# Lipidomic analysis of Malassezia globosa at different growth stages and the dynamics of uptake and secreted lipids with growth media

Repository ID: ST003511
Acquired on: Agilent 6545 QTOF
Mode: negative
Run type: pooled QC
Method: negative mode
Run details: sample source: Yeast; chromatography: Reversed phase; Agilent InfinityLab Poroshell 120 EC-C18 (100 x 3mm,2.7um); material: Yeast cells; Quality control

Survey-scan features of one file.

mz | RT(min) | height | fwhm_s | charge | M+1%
132.868 | 1.19 | 9.5e3 | 10 | - | -
119.036 | 1.19 | 4.0e3 | 8 | - | -
430.297 | 1.20 | 3.6e3 | 4 | - | -
136.862 | 1.20 | 3.6e3 | 10 | - | -
437.291 | 1.22 | 1.5e4 | 2 | 1 | 25
391.287 | 1.22 | 1.0e4 | 2 | 1 | 28
590.297 | 1.22 | 4.2e3 | 2 | 1 | 53
476.303 | 1.22 | 1.3e5 | 2 | 1 | 27
953.613 | 1.22 | 1.8e4 | 1 | 1 | 61
159.008 | 1.22 | 5.4e3 | 5 | - | -
925.617 | 1.22 | 5.4e3 | 2 | 1 | 54
539.299 | 1.23 | 1.2e4 | 2 | 1 | 44
733.474 | 1.23 | 5.6e3 | 4 | 1 | 38
887.600 | 1.23 | 3.5e3 | 2 | - | -
873.611 | 1.23 | 9.9e3 | 3 | 1 | 65
451.289 | 1.23 | 8.0e3 | 7 | - | -
325.185 | 1.23 | 7.1e3 | 5 | - | -
799.574 | 1.23 | 4.0e3 | 2 | 1 | 69
719.458 | 1.23 | 3.7e3 | 4 | 1 | 48
843.565 | 1.24 | 1.4e4 | 4 | 1 | 52
1231.843 | 1.24 | 4.6e3 | 3 | 1 | 82
470.277 | 1.24 | 5.0e4 | 3 | 1 | 28
859.577 | 1.24 | 9.7e3 | 4 | 1 | 61
837.551 | 1.24 | 8.8e3 | 3 | 1 | 58
840.569 | 1.24 | 3.8e3 | 4 | - | -
505.180 | 1.24 | 3.4e3 | 3 | 1 | 33
816.578 | 1.25 | 5.0e5 | 4 | 1 | 69
453.289 | 1.25 | 4.5e5 | 5 | 1 | 39
408.287 | 1.25 | 4.4e5 | 5 | 1 | 22
443.259 | 1.25 | 1.0e5 | 3 | 1 | 27
815.687 | 1.25 | 9.5e4 | 2 | - | -
407.364 | 1.25 | 7.9e4 | 3 | - | -
815.718 | 1.25 | 7.4e4 | 2 | - | -
407.390 | 1.25 | 6.9e4 | 4 | - | -
521.277 | 1.25 | 4.6e3 | 4 | - | -
841.566 | 1.25 | 1.4e4 | 4 | 1 | 59
701.466 | 1.25 | 7.8e3 | 3 | 1 | 43
815.580 | 1.26 | 5.0e5 | 3 | - | -
407.288 | 1.26 | 5.0e5 | 6 | - | -
339.201 | 1.26 | 4.2e3 | 5 | 1 | 27
